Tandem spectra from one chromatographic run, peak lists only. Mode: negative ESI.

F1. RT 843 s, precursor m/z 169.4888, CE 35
50.9864 2.3
58.0297 4.7
59.8942 3.0
80.9341 3.0
85.0292 100.0
93.9193 3.8
124.8853 21.8
125.9287 13.4
126.8807 4.1
127.0515 2.9
132.8677 10.6
134.8650 26.2
159.0471 2.5

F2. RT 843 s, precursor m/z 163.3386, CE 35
66.9164 5.6
82.1170 6.3
92.0503 21.3
94.9247 9.4
118.9923 26.1
119.0501 10.4
119.9072 62.0
120.0452 100.0
125.8996 17.2
127.8699 16.9
136.0400 54.5

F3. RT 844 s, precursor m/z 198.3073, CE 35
74.0246 4.3
155.1074 2.9
160.8417 40.6
162.8387 100.0
163.8392 2.3

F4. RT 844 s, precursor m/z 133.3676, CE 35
62.0093 11.0
71.0136 4.2
75.0085 3.8
89.0242 4.3
100.9333 31.9
115.9204 100.0
116.9207 13.3

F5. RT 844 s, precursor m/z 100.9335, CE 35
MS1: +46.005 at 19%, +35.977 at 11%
83.9308 0.6
100.9334 100.0

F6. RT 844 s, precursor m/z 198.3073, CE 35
74.0244 2.7
155.1073 3.8
160.8417 36.6
162.8386 100.0
163.8391 2.4

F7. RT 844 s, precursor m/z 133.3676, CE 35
62.0093 25.7
100.9333 25.5
115.9204 100.0

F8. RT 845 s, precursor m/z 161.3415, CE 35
57.0344 3.1
59.0137 4.2
79.9571 100.0
85.0294 2.7
99.0449 6.4
101.0241 2.8

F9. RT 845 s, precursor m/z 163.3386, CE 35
59.0136 3.5
79.9571 100.0
80.9565 3.7
81.9529 22.7
85.0292 2.9
92.0503 4.4
93.0344 2.6
101.0241 2.9
118.9922 3.5
119.0500 17.1
120.0452 16.6
122.9920 5.6
136.0402 7.6
153.0191 2.6

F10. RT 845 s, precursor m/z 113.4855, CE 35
52.9547 3.2
68.9956 100.0
79.0313 4.0
84.9904 24.9
85.0293 8.1

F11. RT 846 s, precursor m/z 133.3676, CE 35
132.8675 100.0
133.0504 0.5

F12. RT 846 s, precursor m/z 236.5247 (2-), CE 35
57.0344 10.8
79.9571 98.2
101.9407 18.5
145.9304 15.8
149.0603 25.7
163.0759 20.8
196.0465 9.0
197.0542 100.0
197.5559 13.6
199.0063 9.6
226.3890 9.3
229.0168 77.1
243.0324 58.7
394.1077 10.0

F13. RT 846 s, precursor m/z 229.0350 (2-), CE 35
79.9571 67.2
81.9529 2.4
149.0787 5.1
185.9987 6.2
189.0568 100.0
189.5584 21.4
190.0539 3.0
199.0065 7.9
226.3955 2.8
229.0351 25.6
271.0638 14.0
272.0673 2.2
378.1135 9.5
379.1153 2.4

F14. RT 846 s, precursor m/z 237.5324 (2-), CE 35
79.9571 76.2
81.9529 4.9
96.9598 13.7
157.0761 5.6
185.9989 4.7
197.0542 100.0
197.5559 21.4
199.0066 6.4
229.0169 11.6
237.5343 8.3
243.0325 5.1
287.0589 8.6
379.1938 6.9
394.1082 10.8

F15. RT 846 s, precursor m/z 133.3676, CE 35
132.8675 100.0
133.0506 1.1

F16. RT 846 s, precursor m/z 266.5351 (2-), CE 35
57.0345 8.4
79.9571 100.0
179.0708 17.5
193.0864 12.1
218.5452 16.8
219.5531 29.4
219.8443 4.5
220.0547 4.5
223.1333 4.5
227.0649 7.2
259.0273 39.4
260.0309 5.2
273.0431 29.5
453.1202 5.3

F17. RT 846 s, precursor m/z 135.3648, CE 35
75.0085 100.0

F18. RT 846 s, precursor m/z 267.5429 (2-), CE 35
79.9571 100.0
81.9528 8.1
179.0708 5.5
219.0470 4.1
219.5530 60.9
220.0547 12.9
221.8416 7.0
223.1331 10.2
227.0648 14.6
259.0274 8.3
273.0433 6.0
373.1642 4.4
439.1061 8.7
453.1217 9.3

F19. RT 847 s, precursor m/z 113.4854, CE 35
57.0344 2.3
68.0139 2.3
68.9956 100.0
70.0295 4.2
84.9902 2.1
85.0293 7.8

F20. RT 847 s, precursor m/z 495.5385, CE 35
146.9381 5.3
149.0604 3.3
229.0168 100.0
230.0202 8.5
243.0324 47.1
250.9987 73.0
252.0015 5.9
265.0145 64.2
266.0188 4.6
335.0892 3.3
401.0552 5.0
415.0467 14.3
415.0828 55.2
416.0848 16.3

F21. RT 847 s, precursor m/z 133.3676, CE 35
71.0136 100.0
87.0449 97.9

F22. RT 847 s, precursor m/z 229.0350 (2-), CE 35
79.9571 73.8
81.9529 3.3
149.0786 5.3
185.9988 5.8
189.0568 100.0
189.5585 25.0
199.0063 8.0
226.3923 4.6
229.0352 33.5
271.0638 15.3
272.0672 2.4
378.1134 11.3
379.1168 3.3

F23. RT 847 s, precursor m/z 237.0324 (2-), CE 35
79.9571 78.4
96.9598 21.9
149.0603 4.7
185.9987 5.2
197.0542 100.0
197.5558 20.4
199.0063 7.1
226.3890 7.3
229.0168 11.7
237.0326 36.2
243.0325 5.0
287.0585 9.9
379.1941 7.8
394.1084 10.4

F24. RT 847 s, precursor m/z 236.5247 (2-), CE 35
57.0345 9.9
79.9571 95.6
101.9407 16.7
145.9304 14.0
149.0604 25.1
163.0760 19.1
196.0464 8.4
197.0542 100.0
197.5559 15.2
199.0066 11.8
229.0169 69.8
243.0326 56.2
287.0584 9.6
394.1088 10.2

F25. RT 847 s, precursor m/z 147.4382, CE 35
56.9431 3.8
57.0344 2.9
58.9588 51.4
59.0137 11.6
85.0294 3.7
99.0085 3.6
100.9329 5.4
102.9333 14.4
102.9485 100.0
129.0190 3.5

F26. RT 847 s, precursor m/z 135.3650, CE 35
75.0085 100.0
90.9244 17.1
92.0253 18.3
117.0188 10.4

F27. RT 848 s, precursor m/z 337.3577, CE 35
58.9588 2.1
102.9485 58.1
146.9382 100.0
190.9276 4.3

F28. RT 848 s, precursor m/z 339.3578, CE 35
79.9571 21.7
102.9485 60.6
103.9201 5.5
107.9068 31.3
125.8731 6.8
130.9282 7.4
136.9094 10.3
144.8713 9.9
146.9383 100.0
160.8417 17.4
168.9888 6.3
180.8994 5.3
190.9282 5.5
249.8427 10.6

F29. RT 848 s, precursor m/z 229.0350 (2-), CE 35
79.9571 68.4
81.9527 2.4
149.0786 4.7
185.9987 6.4
189.0567 100.0
189.5584 20.6
190.0556 2.8
199.0064 7.0
226.3816 2.4
226.3974 2.5
229.0351 26.8
271.0637 14.7
378.1137 10.0
379.1171 2.8

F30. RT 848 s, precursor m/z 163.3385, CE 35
119.0499 100.0

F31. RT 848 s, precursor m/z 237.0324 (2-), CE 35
79.9571 74.0
96.9598 29.6
197.0542 100.0
197.5559 21.4
198.0535 4.9
199.0066 6.3
226.3889 8.1
229.0167 10.5
237.0325 35.6
238.5782 7.6
243.0325 5.3
287.0584 10.2
379.1939 10.8
394.1078 9.4

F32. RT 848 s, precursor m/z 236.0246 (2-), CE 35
79.9571 89.3
101.9407 11.4
145.9306 8.7
149.0604 18.8
163.0760 15.2
196.0463 7.9
197.0542 100.0
197.5558 14.1
199.0063 8.2
226.3890 10.1
229.0168 58.6
243.0325 39.1
287.0586 11.3
394.1100 8.3

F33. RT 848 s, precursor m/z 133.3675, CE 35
59.0136 91.3
71.0136 96.2
87.0449 100.0
89.0241 56.8
96.9693 41.7

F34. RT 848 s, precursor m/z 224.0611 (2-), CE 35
96.9598 70.8
98.9556 2.3
181.1228 1.8
224.0611 100.0
225.5714 3.5
226.3821 3.0
226.3981 1.5
351.1627 31.9
352.1665 6.4
353.1785 1.7

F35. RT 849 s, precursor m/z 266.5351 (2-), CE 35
57.0345 8.5
79.9571 100.0
179.0709 17.5
193.0865 12.2
218.5454 14.3
219.5530 32.4
219.8450 10.8
220.0549 4.2
223.1335 9.3
226.3850 10.9
227.0648 7.7
259.0274 36.2
273.0430 28.2
453.1207 4.8

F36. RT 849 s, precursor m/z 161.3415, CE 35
79.9570 100.0
92.0982 38.9
93.9649 37.5
99.0448 36.1
106.9376 38.4
117.0062 36.3
125.8727 51.3

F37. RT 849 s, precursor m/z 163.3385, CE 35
56.0172 47.0
64.0906 50.3
88.8674 46.9
119.0502 58.8
127.8699 100.0

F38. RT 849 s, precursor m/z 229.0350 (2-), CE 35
79.9571 73.3
119.0501 2.7
149.0786 6.2
185.9987 6.0
189.0568 100.0
189.5584 24.3
190.0551 2.7
199.0065 8.7
226.3826 3.9
229.0352 30.6
271.0636 16.2
272.0674 2.7
378.1133 12.4
379.1171 3.3

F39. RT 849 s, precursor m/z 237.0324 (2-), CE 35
79.9571 80.4
96.9598 40.2
157.0761 5.1
185.9986 5.5
197.0543 100.0
197.5559 21.2
199.0065 7.2
226.3813 5.9
229.0169 9.9
237.0327 30.2
238.5783 7.2
287.0583 14.1
379.1938 14.9
394.1082 8.3

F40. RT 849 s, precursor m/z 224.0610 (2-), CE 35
96.9598 76.3
98.9555 2.3
163.1125 1.7
181.1229 1.9
197.0676 2.3
224.0611 100.0
225.5714 4.1
226.3808 2.6
226.3967 3.0
351.1626 29.2
352.1661 7.3
353.1785 2.5

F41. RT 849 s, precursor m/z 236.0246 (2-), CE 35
57.0344 6.8
79.9571 77.7
101.9407 11.1
145.9305 7.8
149.0606 17.3
163.0760 12.0
197.0542 100.0
197.5557 11.1
199.0065 9.5
226.3891 11.2
229.0169 46.6
243.0326 40.5
287.0583 8.9
394.1085 10.6

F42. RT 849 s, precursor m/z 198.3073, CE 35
74.0245 4.3
137.0969 2.1
155.1072 3.7
160.8416 36.8
162.8386 100.0
163.8390 2.7

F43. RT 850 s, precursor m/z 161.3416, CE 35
59.0137 100.0
79.9569 49.9
89.9858 42.7
106.0304 42.1
125.8731 54.3
159.1868 42.2

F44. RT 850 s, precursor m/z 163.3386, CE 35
67.0569 45.0
85.0289 46.3
119.0500 100.0

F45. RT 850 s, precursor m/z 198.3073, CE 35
74.0245 2.1
155.1076 3.2
160.8416 36.8
162.8386 100.0

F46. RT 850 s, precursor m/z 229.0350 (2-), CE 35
79.9571 79.9
81.9528 3.7
149.0788 4.8
185.9988 5.6
189.0569 100.0
189.5585 28.9
190.0538 4.5
199.0065 10.0
226.3892 6.4
229.0352 28.5
271.0637 16.0
272.0675 2.7
378.1136 10.0
379.1168 2.5

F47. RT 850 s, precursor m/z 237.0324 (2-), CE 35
79.9571 78.2
96.9598 36.1
149.0605 4.3
185.9989 6.1
197.0542 100.0
197.5559 25.4
199.0067 5.8
226.3889 8.5
229.0167 7.5
237.0326 31.8
238.5785 10.8
287.0589 10.5
379.1940 17.5
394.1081 7.8

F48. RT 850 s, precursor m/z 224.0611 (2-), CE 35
96.9598 71.4
98.9555 1.8
163.1123 2.5
181.1228 1.7
197.0673 1.9
224.0612 100.0
225.5710 2.7
226.3892 4.9
351.1626 29.8
352.1661 6.1
353.1787 2.1

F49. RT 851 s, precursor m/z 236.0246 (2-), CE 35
57.0344 6.2
79.9571 82.3
101.9407 13.4
145.9304 9.8
149.0604 19.3
163.0759 14.9
197.0542 100.0
197.5559 14.1
199.0064 7.4
226.3855 8.4
229.0169 52.6
243.0325 36.6
287.0589 11.7
394.1086 6.5

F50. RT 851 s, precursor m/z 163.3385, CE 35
56.0098 52.8
116.9283 52.8
119.0498 100.0
120.0450 57.3

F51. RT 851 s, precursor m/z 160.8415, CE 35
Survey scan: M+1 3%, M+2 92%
59.0137 1.4
79.9183 0.7
81.0805 0.6
83.8734 0.7
85.0293 1.0
99.0447 0.7
125.8730 1.4
159.1419 0.7
160.8417 100.0

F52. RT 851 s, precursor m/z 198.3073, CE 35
74.0245 2.0
155.1072 2.5
160.8417 37.8
162.8387 100.0

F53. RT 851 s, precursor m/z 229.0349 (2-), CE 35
79.9571 72.0
81.9529 3.4
149.0786 4.7
185.9986 6.1
189.0568 100.0
189.5585 20.3
190.0539 4.9
199.0065 8.4
226.3887 5.6
229.0352 32.5
271.0638 14.6
272.0673 2.8
378.1133 10.5

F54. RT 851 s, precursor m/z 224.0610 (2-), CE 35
59.0137 1.8
96.9598 69.6
98.9557 2.7
133.9046 2.1
163.1124 2.0
181.1229 2.9
197.0674 2.7
224.0611 100.0
225.5700 2.1
226.3855 5.2
351.1353 1.4
351.1627 26.1
352.1656 5.8
353.1774 2.7

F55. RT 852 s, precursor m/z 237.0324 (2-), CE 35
79.9571 72.1
96.9598 34.7
157.0759 4.4
185.9985 5.1
197.0542 100.0
197.5558 23.4
199.0065 6.1
229.0170 8.8
237.0325 27.7
238.5785 8.5
243.0328 4.5
287.0583 11.6
379.1938 12.7
394.1078 6.5

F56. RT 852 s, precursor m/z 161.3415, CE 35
59.0137 82.0
79.9571 100.0
99.0447 65.8
125.8729 91.6
159.1152 49.5
159.1431 49.1

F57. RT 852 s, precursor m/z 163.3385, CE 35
71.0137 38.4
119.0499 100.0
120.0455 45.8
127.8699 48.3
152.9529 35.8

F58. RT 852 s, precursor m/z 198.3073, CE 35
74.0245 2.1
155.1074 2.6
160.8416 35.6
162.8386 100.0

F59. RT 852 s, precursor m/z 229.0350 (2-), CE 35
79.9571 69.5
81.9529 3.4
100.0764 2.2
149.0787 3.9
185.9986 5.9
189.0568 100.0
189.5585 23.3
190.0555 2.7
190.0592 2.5
199.0063 8.3
226.3847 4.9
229.0352 30.0
271.0638 15.1
378.1136 8.7

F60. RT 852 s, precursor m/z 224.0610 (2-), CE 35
59.0136 1.9
96.9598 68.2
98.9556 2.4
163.1124 2.4
181.1230 3.7
197.0675 2.4
224.0611 100.0
225.5708 2.2
226.3807 2.3
226.3974 2.4
351.1627 30.5
352.1667 6.1
353.1772 2.0

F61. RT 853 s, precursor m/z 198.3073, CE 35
74.0245 2.2
160.8417 35.1
162.8386 100.0

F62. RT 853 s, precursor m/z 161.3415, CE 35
59.0137 100.0
79.9572 69.4
101.8929 46.5
110.0927 45.5
120.9340 41.3
125.8725 99.0
137.8301 55.4
151.8966 41.9
159.1458 46.6

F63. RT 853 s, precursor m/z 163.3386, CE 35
70.0794 45.4
119.0499 100.0
120.0448 47.6
126.8741 44.5
127.8698 42.5
139.9036 45.4
159.1180 46.4

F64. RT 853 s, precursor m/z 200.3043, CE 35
87.0448 2.4
139.1126 3.0
158.1183 3.9
162.8387 100.0
163.8391 3.0
164.8357 95.2
165.8361 2.1

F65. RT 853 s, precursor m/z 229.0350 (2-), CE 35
79.9571 80.3
81.9528 4.1
119.0500 2.7
149.0791 4.8
185.9984 5.8
189.0568 100.0
189.5584 21.9
190.0554 3.6
199.0066 8.2
226.3890 7.1
229.0353 34.6
271.0638 19.1
378.1133 11.6
379.1170 2.6

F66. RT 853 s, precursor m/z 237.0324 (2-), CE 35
79.9571 76.8
96.9598 28.1
157.0759 4.9
185.9988 5.9
197.0542 100.0
197.5557 20.7
199.0063 6.1
226.3925 5.9
229.0168 12.3
237.0326 31.5
243.0326 4.6
287.0587 11.7
379.1937 8.7
394.1075 7.1

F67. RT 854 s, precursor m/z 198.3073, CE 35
155.1074 2.2
160.8416 37.1
162.8386 100.0

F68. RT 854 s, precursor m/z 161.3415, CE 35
57.0346 58.0
59.0137 67.8
73.0293 45.7
79.9571 100.0
99.0448 48.1
125.8728 76.5
142.0218 41.1

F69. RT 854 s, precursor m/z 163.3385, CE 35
119.0499 100.0
120.0453 65.6
127.8702 75.9
148.0132 31.9

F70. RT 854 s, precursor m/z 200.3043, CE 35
139.1125 3.2
158.1183 3.4
162.8386 100.0
163.8393 2.1
164.8356 93.5
165.8360 2.4

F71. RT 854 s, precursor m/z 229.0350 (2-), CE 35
79.9571 75.9
81.9529 3.8
149.0785 4.2
185.9985 5.8
189.0568 100.0
189.5585 21.7
190.0540 5.2
199.0064 6.8
226.3892 4.8
229.0350 26.3
271.0639 16.9
272.0670 2.0
378.1133 11.5

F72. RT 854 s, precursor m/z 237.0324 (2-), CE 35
79.9571 77.3
96.9598 26.8
149.0603 5.0
157.0759 5.6
185.9989 5.4
197.0542 100.0
197.5558 23.5
199.0062 7.2
229.0170 9.4
237.0325 29.3
238.5783 5.9
287.0586 15.3
379.1944 8.9
394.1087 9.6

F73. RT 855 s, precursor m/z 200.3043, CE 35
87.0449 2.5
139.1123 2.2
158.1180 2.7
162.8387 100.0
163.8390 3.5
164.8356 94.2

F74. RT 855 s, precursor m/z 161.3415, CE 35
57.0345 52.3
59.0137 98.6
68.9277 37.0
73.0292 49.0
79.9571 100.0
83.0138 33.9
99.0449 88.1
125.8729 86.3
131.0349 33.4

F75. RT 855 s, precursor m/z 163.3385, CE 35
55.9020 24.5
82.0193 26.6
85.0292 40.1
119.0499 100.0
120.0454 50.1
127.8700 99.9

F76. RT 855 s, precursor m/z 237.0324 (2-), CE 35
79.9571 72.2
96.9598 20.6
157.0760 5.0
185.9989 5.5
197.0542 100.0
197.5559 21.4
199.0065 7.1
226.3853 7.0
229.0168 9.8
237.0325 33.0
243.0326 4.8
287.0586 12.9
379.1939 8.2
394.1080 8.7

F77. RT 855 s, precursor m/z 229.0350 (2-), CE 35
79.9571 77.9
81.9528 2.8
149.0786 6.2
185.9987 6.3
189.0568 100.0
189.5584 23.1
190.0556 3.9
199.0064 10.0
226.3857 4.8
229.0351 33.7
271.0638 18.3
272.0674 2.4
378.1132 12.3
379.1170 2.5

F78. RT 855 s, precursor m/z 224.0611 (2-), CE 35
59.0136 2.7
96.9598 84.6
98.9556 2.7
133.9043 3.5
163.1121 3.9
181.1226 2.9
197.0673 4.1
224.0611 100.0
225.5708 2.0
226.3819 3.7
226.3985 2.3
351.1625 35.9
352.1655 6.7
353.1776 2.8

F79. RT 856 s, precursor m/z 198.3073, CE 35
160.8416 39.8
162.8386 100.0

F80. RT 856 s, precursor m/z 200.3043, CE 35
158.1182 3.2
162.8386 100.0
163.8391 2.3
164.8356 100.0
165.8357 2.2

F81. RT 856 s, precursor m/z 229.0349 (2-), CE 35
79.9571 77.4
81.9529 3.0
119.0502 2.2
149.0786 5.6
185.9989 5.7
189.0568 100.0
189.5584 20.2
190.0555 4.0
199.0064 9.8
226.3861 5.2
229.0350 33.3
271.0637 15.1
272.0669 2.2
378.1132 8.0

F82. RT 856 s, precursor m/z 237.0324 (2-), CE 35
79.9571 68.3
96.9598 18.8
157.0762 5.1
185.9986 4.9
197.0542 100.0
197.5559 19.9
199.0065 4.8
226.3891 5.9
229.0170 10.1
237.0326 35.1
243.0325 4.2
287.0586 11.9
379.1934 6.3
394.1082 8.1

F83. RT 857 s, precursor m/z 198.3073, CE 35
160.8416 39.5
162.8386 100.0

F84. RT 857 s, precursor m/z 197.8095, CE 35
162.8387 100.0
163.8388 2.0
164.8357 88.2
165.8361 2.5

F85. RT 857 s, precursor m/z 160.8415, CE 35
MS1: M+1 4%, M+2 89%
44.9981 31.6
59.0137 42.5
85.0294 26.0
119.0498 98.1
119.9074 100.0
120.0451 84.6
125.8729 57.5
127.8701 88.3
136.0403 27.2

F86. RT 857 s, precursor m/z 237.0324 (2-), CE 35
79.9571 77.2
96.9598 16.4
185.9987 6.5
197.0542 100.0
197.5558 22.8
198.0514 4.5
199.0065 5.7
229.0170 9.7
237.0326 36.0
238.5782 4.4
243.0324 4.9
287.0586 15.3
379.1946 6.2
394.1085 7.4

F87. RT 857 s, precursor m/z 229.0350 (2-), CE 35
79.9571 86.9
81.9529 3.3
100.0765 2.9
119.0500 2.4
149.0788 5.8
185.9986 7.1
189.0568 100.0
189.5585 29.2
190.0555 3.8
199.0065 10.2
226.3824 5.0
229.0352 37.5
271.0640 15.7
378.1133 13.8

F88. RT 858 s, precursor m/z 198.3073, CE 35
160.8416 33.2
162.8386 100.0

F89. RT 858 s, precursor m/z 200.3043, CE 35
158.1186 2.3
162.8386 100.0
164.8356 81.5

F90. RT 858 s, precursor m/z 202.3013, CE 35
73.0116 2.2
116.9282 6.2
164.8357 100.0
165.8362 2.5
166.8327 31.2

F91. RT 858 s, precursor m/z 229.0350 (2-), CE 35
79.9571 80.6
81.9529 3.4
100.0765 2.6
149.0785 4.0
185.9987 5.9
189.0568 100.0
189.5584 21.3
190.0549 2.1
199.0064 8.2
226.3944 4.8
229.0351 31.5
271.0636 17.0
378.1136 12.3
379.1168 3.1

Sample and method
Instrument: Thermo Orbitrap Exploris 480
Run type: pooled QC
Sample: material: Urine; chromatography: Reversed phase; ACQUITY UPLC HSS C18 (100 x 2.1mm,1.8um)
Study: Urine Metabolite Profiling in Indian Male Population at High Altitude using Liquid Chromatography – Mass Spectrometry: A Longitudinal Pilot Study
Repository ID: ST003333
